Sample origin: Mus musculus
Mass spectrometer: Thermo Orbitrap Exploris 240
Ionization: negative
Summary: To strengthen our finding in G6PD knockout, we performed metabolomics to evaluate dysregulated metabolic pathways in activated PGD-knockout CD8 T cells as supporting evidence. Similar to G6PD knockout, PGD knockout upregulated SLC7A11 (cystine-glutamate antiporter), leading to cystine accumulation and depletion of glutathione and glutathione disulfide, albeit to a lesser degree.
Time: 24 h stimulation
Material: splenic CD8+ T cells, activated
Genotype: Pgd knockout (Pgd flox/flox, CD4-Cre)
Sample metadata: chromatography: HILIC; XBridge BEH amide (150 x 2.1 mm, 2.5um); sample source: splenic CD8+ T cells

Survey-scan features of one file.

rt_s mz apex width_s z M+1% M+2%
169 171.103 8.8e4 12 - - -
169 329.234 8.7e4 6 - - -
169 379.142 8.4e4 4 - - -
169 236.093 7.4e4 4 - - -
169 435.797 7.2e4 4 3 68 -
169 267.748 6.9e4 15 - - -
169 236.039 6.7e4 8 - - -
169 302.985 6.7e4 6 - - -
169 117.056 6.5e4 5 - - -
169 313.239 6.0e4 5 - - -
169 274.071 5.5e4 9 - - -
169 269.746 4.6e4 13 - - -
169 173.118 4.1e4 5 - - -
169 203.083 4.0e4 11 - - -
169 265.750 3.9e4 12 - - -
170 342.095 6.5e5 4 2 31 -
170 279.081 5.3e5 4 1 14 -
170 85.029 4.8e5 12 - - -
170 339.093 3.1e5 4 3 45 -
170 485.282 2.9e5 7 1 29 -
170 448.306 2.8e5 4 1 25 -
170 225.008 2.7e5 4 - - -
170 86.025 2.6e5 4 - - -
170 178.051 2.5e5 5 - - -
170 405.192 2.1e5 4 - - -
170 84.009 2.0e5 5 - - -
170 193.070 1.6e5 3 - - -
170 500.140 1.6e5 5 2 62 -
170 450.795 1.4e5 3 - - -
170 469.143 1.2e5 4 - - -
170 167.020 1.2e5 3 - - -
170 242.176 1.2e5 3 - - -
170 508.122 1.1e5 6 - - -
170 397.448 1.1e5 4 - - -
170 311.223 1.0e5 4 - - -
170 464.314 8.4e4 4 - - -
170 269.140 8.4e4 7 - - -
170 285.207 8.2e4 7 - - -
170 272.124 8.1e4 4 - - -
170 238.109 6.8e4 3 - - -
